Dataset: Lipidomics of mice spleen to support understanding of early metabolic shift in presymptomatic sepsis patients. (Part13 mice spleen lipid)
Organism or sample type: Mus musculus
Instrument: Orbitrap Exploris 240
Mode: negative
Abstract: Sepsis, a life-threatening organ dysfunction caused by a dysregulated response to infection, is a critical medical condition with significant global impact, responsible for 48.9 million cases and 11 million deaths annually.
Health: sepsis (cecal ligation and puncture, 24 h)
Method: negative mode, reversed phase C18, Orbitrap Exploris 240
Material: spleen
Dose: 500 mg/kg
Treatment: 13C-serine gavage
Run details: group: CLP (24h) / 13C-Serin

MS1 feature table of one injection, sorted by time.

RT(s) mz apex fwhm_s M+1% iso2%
876 1026.162 4.4e5 10 - -
876 1332.172 4.2e5 5 88 83
876 1340.195 4.0e5 4 129 -
876 1350.233 4.0e5 5 116 -
876 1117.211 3.8e5 8 - -
876 1260.343 2.1e5 3 78 48
876 1360.263 1.7e5 3 - -
877 1382.302 2.8e5 3 111 83
877 1330.171 2.3e5 5 109 -
877 748.402 2.3e5 4 43 -
877 1381.305 1.8e5 3 - -
878 1225.226 5.6e5 6 77 66
878 1301.244 5.3e5 6 113 -
878 1223.229 3.9e5 6 107 -
878 1305.238 3.2e5 6 61 -
880 446.906 2.6e5 71 - -
880 670.591 2.2e5 4 - -
880 1293.225 1.5e6 4 - -
880 680.619 9.9e5 4 60 16
880 1367.145 5.2e5 7 - -
880 298.047 4.3e5 3 - -
880 951.234 3.1e5 3 - -
880 582.880 2.5e5 6 - -
881 240.058 1.1e6 3 - -
881 241.056 8.9e5 4 - -
881 1173.289 8.8e5 4 114 -
881 387.097 6.7e5 3 23 15
881 242.943 6.4e5 91 - -
881 1483.341 5.3e5 4 89 78
881 952.234 3.4e5 4 73 43
881 1470.124 3.1e5 3 122 -
881 1482.345 3.0e5 4 - -
881 1100.274 3.0e5 3 75 64
881 877.214 2.9e5 3 - -
881 1495.360 2.8e5 4 104 -
881 1247.306 2.8e5 4 116 106
881 878.215 2.7e5 3 58 -
881 299.043 2.6e5 4 - -
881 1470.564 2.5e5 3 119 -
881 1099.273 2.4e5 4 - -
881 1469.125 2.0e5 3 - -
881 203.074 1.8e5 5 - -
881 1026.253 1.7e5 5 79 -
882 743.139 1.4e6 7 73 54
882 1312.186 6.3e5 4 43 22
882 203.087 3.8e5 4 - -
882 1235.148 3.1e5 5 104 -
882 1239.144 2.5e5 4 56 -
882 890.685 2.5e5 5 52 -
882 514.893 2.5e5 35 - -
884 1374.246 1.8e5 10 - -
884 1306.207 1.9e5 4 - -
885 1451.262 2.8e5 5 103 -
885 1375.246 2.5e5 7 98 75
885 1298.170 2.1e5 3 65 65
885 1288.283 1.8e5 3 92 70
886 1435.212 3.5e5 8 80 68
886 1499.159 2.6e5 14 - -
886 1427.121 1.8e5 11 - -
887 713.575 4.1e5 4 43 -
887 786.401 1.8e5 4 58 45
889 1173.290 3.9e5 4 103 100
890 1225.227 6.0e5 5 74 59
890 1301.246 5.6e5 8 113 -
890 1224.228 4.7e5 5 - -
890 1223.227 3.7e5 7 - -
890 1097.201 1.2e6 6 110 108
890 1416.223 7.8e5 3 83 77
890 1405.326 5.6e5 3 114 -
890 1312.206 4.8e5 9 68 42
890 1414.228 4.3e5 3 114 -
890 1283.194 3.4e5 10 120 -
890 1406.194 3.1e5 3 83 82
890 1424.251 2.8e5 3 111 -
890 803.105 2.5e5 7 76 74
890 297.153 1.8e5 418 - -
891 875.144 3.2e5 7 83 81
891 678.640 2.0e5 3 47 -
891 1116.212 1.8e5 7 - -
892 1179.177 2.2e5 6 - -
892 1441.191 6.8e5 21 - -
892 1027.161 4.7e5 7 59 -
892 1025.162 4.6e5 8 - -
892 1443.187 3.9e5 20 - -
892 1089.125 2.3e5 7 49 31
893 1488.285 2.5e5 13 138 104
894 297.047 1.4e6 4 - -
894 1337.268 1.4e6 16 - -
894 225.025 1.2e6 4 - -
894 240.058 4.2e5 3 - -
894 298.047 2.8e5 3 - -
894 241.057 2.8e5 4 - -
894 951.233 2.6e5 4 86 66
894 1025.250 2.0e5 5 90 84
894 299.044 1.9e5 4 - -
894 1444.185 2.1e5 22 - -
895 684.606 5.6e5 4 55 41
895 1442.190 4.8e5 22 - -
895 1439.193 4.0e5 22 131 -
895 711.625 2.8e5 4 57 13
898 1303.243 3.6e5 5 - -
898 461.116 2.9e5 5 43 32
898 1225.227 2.7e5 5 76 -
898 1454.261 2.1e5 9 64 44
898 1241.277 1.8e5 5 116 -
899 1099.201 5.6e5 5 - -
899 1252.239 2.1e5 3 71 42
899 1223.228 1.9e5 5 - -
899 1372.198 1.9e5 3 - -
904 743.139 8.0e5 9 73 55
905 313.078 1.3e6 4 22 13
905 224.027 9.7e5 4 8 6
905 297.047 8.8e5 4 - -
905 225.025 8.0e5 4 - -
905 1277.301 3.2e5 11 114 -
905 298.046 2.2e5 4 - -
905 1321.330 2.1e5 3 118 -
905 240.059 2.1e5 4 - -
905 1025.252 2.0e5 4 93 73
905 1100.273 1.8e5 4 103 62
905 1487.288 1.7e5 15 - -
908 1281.300 1.9e5 12 - -
910 1471.961 6.6e5 7 95 47
910 261.892 1.8e5 7 - -
911 1421.949 9.0e5 4 87 39
911 1443.932 2.5e5 4 92 -
912 219.845 2.3e5 7 - -
914 1469.947 8.9e5 4 89 -
914 723.478 1.7e5 4 104 -
915 240.059 1.9e5 4 - -
916 239.060 1.3e6 4 - -
916 313.078 8.3e5 4 19 14
916 224.027 6.4e5 4 8 -
916 225.025 5.3e5 4 - -
916 297.047 5.2e5 4 - -
916 1027.162 2.3e5 6 - -
918 1473.980 7.3e5 5 91 44
925 239.060 8.3e5 5 - -
925 1423.965 5.0e5 5 82 41
925 224.027 4.1e5 3 7 -
925 297.047 3.5e5 4 - -
926 313.078 5.4e5 4 22 15
926 225.025 3.2e5 3 - -
927 1471.962 6.0e5 5 86 -
929 1475.995 7.7e5 5 96 45
935 297.047 2.0e5 3 - -
935 224.027 2.1e5 4 - -
940 1473.978 2.8e5 6 87 -
940 1425.980 2.0e5 6 79 45
940 1451.996 8.8e5 6 86 45
942 1478.011 4.5e5 5 89 45
944 223.028 1.1e6 4 - -
953 223.028 7.1e5 4 - -
953 1454.011 1.9e5 5 95 47
986 221.025 2.2e5 95 8 -
1001 261.892 1.8e5 298 - -
1013 491.359 1.7e5 11 35 -
1223 238.932 3.2e5 247 - -
1236 265.951 2.1e5 193 - -
1245 333.938 2.3e5 161 - -
1245 401.925 1.7e5 143 - -
1254 231.932 2.1e5 207 - -
1259 306.919 3.8e5 194 - -
1259 367.906 2.3e5 143 19 23
1259 343.995 2.2e5 17 - -
1259 578.869 3.2e5 29 - -
1259 442.894 2.9e5 85 - -
1259 510.881 2.9e5 93 - -
1259 374.906 2.7e5 140 - -
1259 782.830 2.5e5 6 - -
1259 646.856 2.3e5 39 - -
1259 714.843 2.1e5 13 - -
1260 371.901 3.8e5 8 - -
1260 507.876 2.0e5 9 - -
1260 711.838 1.9e5 7 - -
1260 215.868 1.7e5 8 - -
1261 202.079 1.0e6 8 - -
1261 439.888 2.9e5 7 - -
1261 643.850 2.7e5 6 - -
1261 588.898 1.4e6 6 11 6
1261 724.872 6.8e5 5 13 -
1261 792.860 4.9e5 6 13 -
1261 430.928 4.6e5 7 23 12
1261 203.087 3.3e5 9 - -
1261 702.877 3.1e5 6 31 -
1261 860.848 3.0e5 5 - -
1261 808.834 3.0e5 5 - -
1261 876.821 2.9e5 5 30 -
1261 400.909 2.5e5 5 - -
1261 928.834 2.3e5 5 - -
1261 944.810 1.9e5 5 - -
1261 838.852 1.9e5 5 - -
1261 918.805 1.8e5 7 - -
1262 384.935 1.5e6 7 6 3
1262 520.910 1.5e6 7 9 3
1262 452.923 1.4e6 7 8 -
1262 362.941 1.2e6 7 19 18
1262 226.966 9.2e5 10 16 15
1262 656.885 9.1e5 5 12 7
1262 604.871 5.8e5 6 - -
1262 514.893 5.5e5 8 - -
1262 536.884 5.4e5 5 - -
1262 566.903 4.8e5 7 24 13
1262 672.859 4.8e5 5 - -
1262 740.846 4.6e5 5 - -
1262 718.854 4.0e5 7 23 -
1262 786.841 3.9e5 5 20 -
1262 468.897 3.8e5 5 - -
1262 854.828 3.7e5 5 16 -
1262 498.916 3.7e5 7 20 14
1262 634.890 3.6e5 7 27 24
1262 770.864 2.5e5 6 24 -
1262 802.817 2.4e5 6 28 -
1262 922.817 2.2e5 5 - -
1262 598.854 2.2e5 7 - -
1262 734.829 2.1e5 7 27 24
1262 866.794 2.1e5 5 28 -
1262 1006.777 1.8e5 3 25 -
1262 666.842 1.7e5 8 - -
1262 990.802 1.7e5 5 - -
1263 294.953 8.5e5 9 15 14
1263 582.880 6.0e5 7 14 -
1263 650.867 5.3e5 6 16 -
1263 446.905 4.4e5 9 - -
1263 310.931 4.3e5 15 - -
1263 378.918 6.5e5 10 6 -
1265 254.917 2.0e5 8 - -
1268 660.709 3.8e5 7 - -
1269 249.978 1.2e6 6 6 -
1269 235.926 1.1e6 16 - -
1269 239.949 7.8e5 6 6 38
1269 225.897 7.0e5 10 - -
1269 352.853 3.6e5 7 - -
1269 205.988 3.0e5 5 - -
1269 420.841 2.8e5 7 - -
1269 227.894 2.6e5 4 - -
1269 557.835 2.3e5 7 - -
1269 469.781 2.0e5 8 - -
1270 576.863 1.8e5 20 24 -
1272 508.876 2.1e5 22 - -
1287 249.978 6.5e5 3 - -
1287 227.894 2.0e5 3 - -
